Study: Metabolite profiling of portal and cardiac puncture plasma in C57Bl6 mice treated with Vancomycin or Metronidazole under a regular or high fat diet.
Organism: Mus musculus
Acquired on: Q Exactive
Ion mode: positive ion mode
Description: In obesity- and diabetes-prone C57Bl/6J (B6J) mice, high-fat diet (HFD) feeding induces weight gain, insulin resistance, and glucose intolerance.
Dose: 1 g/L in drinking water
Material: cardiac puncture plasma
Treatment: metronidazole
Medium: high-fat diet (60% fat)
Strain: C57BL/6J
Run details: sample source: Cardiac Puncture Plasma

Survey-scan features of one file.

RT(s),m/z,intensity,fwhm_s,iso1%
508,347.147,3.4e5,5,38
508,334.183,3.2e5,4,-
509,186.980,1.8e6,14,7
509,360.135,1.4e6,5,19
509,139.987,7.0e5,14,-
509,131.533,4.0e5,9,-
509,135.101,2.8e5,42,-
509,491.204,2.3e5,3,-
509,172.058,2.1e5,4,-
509,126.054,1.8e5,17,-
509,145.169,2.3e5,22,-
509,161.969,3.1e5,15,-
510,257.201,9.0e5,4,32
510,583.400,2.6e5,4,31
510,190.117,2.3e5,3,-
510,562.339,1.7e6,7,20
510,226.011,7.0e5,15,10
510,518.314,2.2e5,5,-
510,189.122,8.2e5,4,9
510,292.705,3.1e5,4,-
511,562.841,8.9e5,7,12
511,146.979,3.8e5,51,-
511,428.331,2.2e5,4,25
511,113.070,1.8e5,3,-
511,198.084,1.6e6,4,6
511,292.203,9.7e5,4,-
511,144.981,6.4e5,27,-
511,245.074,3.6e5,22,-
511,214.058,2.3e5,3,-
511,220.065,1.9e5,4,-
511,140.961,1.8e5,12,-
512,102.127,2.8e6,13,-
512,241.057,2.0e5,4,-
512,146.080,7.1e5,4,8
512,153.069,1.2e6,1,10
512,387.305,2.8e5,4,20
512,301.209,2.1e5,6,-
513,175.107,6.1e5,3,-
513,181.987,3.2e5,14,8
514,153.570,1.2e6,1,-
515,118.085,3.4e5,8,7
515,327.111,1.3e6,3,17
515,343.085,1.6e6,3,18
515,288.103,5.6e5,3,14
515,154.066,4.0e5,3,17
515,194.095,2.6e5,3,-
515,174.580,1.8e5,3,25
515,144.555,2.8e5,3,-
516,104.070,2.9e5,1,-
516,198.086,3.7e5,3,12
517,75.099,4.6e5,1,-
517,110.008,3.0e5,1,-
517,216.062,7.9e5,4,8
517,128.018,1.0e6,1,-
517,169.045,7.3e5,1,-
518,221.670,4.3e5,3,-
518,182.984,2.8e5,1,-
518,262.126,4.1e5,3,14
518,255.089,1.8e5,4,-
518,104.106,1.0e6,1,-
518,112.005,2.8e5,1,-
519,221.168,1.8e6,4,4
519,94.044,8.3e5,1,-
519,245.159,4.5e5,4,11
519,253.182,3.7e5,5,-
519,169.045,2.6e6,2,-
519,151.028,1.7e5,2,-
519,584.854,9.6e5,8,36
519,112.005,7.0e5,1,-
520,256.211,9.2e5,4,13
520,75.099,5.0e5,35,-
520,284.206,4.7e5,5,26
520,584.352,1.6e6,8,22
520,171.042,6.1e5,7,-
520,146.029,5.7e5,7,17
520,170.045,4.6e5,6,-
520,193.061,2.9e5,3,-
521,94.044,2.3e6,2,-
521,266.014,8.1e5,4,12
521,95.043,2.9e5,5,-
521,261.142,2.5e5,4,-
521,111.009,1.2e6,4,7
521,82.537,8.3e5,3,-
521,223.987,7.1e5,4,-
521,176.127,2.3e5,4,-
521,225.985,2.3e5,1,-
521,192.061,2.6e6,6,-
521,85.027,4.1e5,1,-
521,188.021,2.2e5,4,-
522,241.998,1.9e6,4,21
522,129.019,1.1e6,6,13
522,267.011,8.9e5,4,-
522,194.058,4.0e5,5,-
522,291.974,3.8e5,5,29
522,82.013,3.8e5,6,-
522,94.545,2.9e5,3,-
522,123.080,1.8e5,2,-
522,155.029,1.7e5,5,-
522,244.211,2.4e6,4,11
522,114.558,3.9e5,3,-
522,123.040,3.8e5,5,-
522,177.995,2.3e5,4,-
522,94.546,2.1e5,4,-
522,355.977,1.8e5,3,-
523,104.070,1.4e6,1,-
523,268.958,3.1e5,4,-
523,100.111,1.7e5,2,-
523,276.117,5.8e5,4,-
523,170.048,2.0e5,3,-
523,144.101,2.0e5,5,-
523,160.027,1.7e5,2,-
523,205.120,1.9e6,3,-
523,226.103,1.1e6,3,-
523,85.028,1.1e6,4,-
523,145.049,9.7e5,4,7
523,407.235,4.1e5,2,-
523,282.098,2.7e5,2,-
524,239.147,2.9e5,25,-
524,102.090,2.5e5,2,-
524,167.030,2.8e5,2,-
524,391.281,2.5e5,30,-
524,300.199,2.0e5,2,-
525,129.065,5.4e5,4,-
525,330.145,3.0e5,3,-
525,306.152,1.7e5,3,-
525,114.066,2.6e5,8,-
525,100.075,2.0e5,10,-
526,607.368,4.5e5,5,-
526,272.206,3.3e5,3,-
526,248.147,6.2e5,3,-
527,110.008,1.9e6,1,-
527,262.163,1.6e6,3,12
527,606.867,1.0e6,8,-
527,166.052,1.6e6,5,6
527,84.959,3.9e5,1,-
527,196.153,1.8e5,11,-
527,606.365,1.6e6,9,-
528,162.111,1.1e6,1,-
529,102.127,2.8e6,7,-
529,132.137,2.3e5,4,-
530,428.278,1.8e5,4,49
530,257.975,1.7e5,6,-
530,102.033,3.7e5,2,-
531,217.103,1.8e5,8,-
531,84.959,2.2e6,2,-
531,221.168,2.7e5,4,31
532,195.122,7.8e5,459,-
532,193.973,5.6e5,13,-
532,171.004,3.5e5,4,-
532,584.854,2.8e5,5,-
532,90.525,2.7e5,4,-
533,232.926,2.9e5,7,-
533,176.127,2.5e5,3,-
533,84.959,2.7e6,1,-
533,282.903,1.9e5,3,-
533,255.942,6.8e5,7,-
533,296.968,2.9e5,10,-
533,628.879,9.5e5,10,22
533,584.352,4.8e5,9,-
533,220.933,2.2e5,1,-
534,122.546,6.9e5,6,-
534,273.952,4.9e5,8,-
534,214.916,3.3e5,5,-
534,118.064,2.4e5,16,-
534,125.020,1.7e5,3,-
534,240.179,2.5e5,26,-
534,184.093,2.8e6,4,7
534,163.109,2.4e6,5,-
534,323.215,9.4e5,3,11
534,200.067,5.4e5,4,-
534,170.957,2.4e5,5,-
534,249.151,7.2e5,5,-
534,345.197,2.8e5,2,-
535,99.530,4.1e5,6,-
535,165.119,3.4e5,4,-
535,129.978,4.2e5,9,-
535,160.027,1.8e5,3,-
535,102.127,2.6e6,2,8
535,185.022,1.4e6,12,-
535,152.946,7.3e5,11,-
535,126.989,6.3e5,9,-
535,629.380,4.8e5,3,-
535,111.038,9.7e5,9,-
535,102.033,9.6e5,7,-
535,162.124,8.9e5,4,-
536,114.091,1.7e5,9,-
536,160.030,1.7e5,2,-
536,628.377,1.5e6,11,-
536,256.174,1.7e5,1,-
537,141.065,1.8e6,5,8
537,243.683,3.2e5,3,-
537,173.200,2.7e5,11,-
537,162.006,1.9e5,9,-
538,243.181,8.8e5,4,-
538,176.163,1.4e6,4,-
538,208.038,9.9e5,13,8
539,606.867,2.9e5,8,43
539,341.288,7.0e5,4,25
539,127.122,3.8e5,2,-
540,173.077,4.0e5,7,-
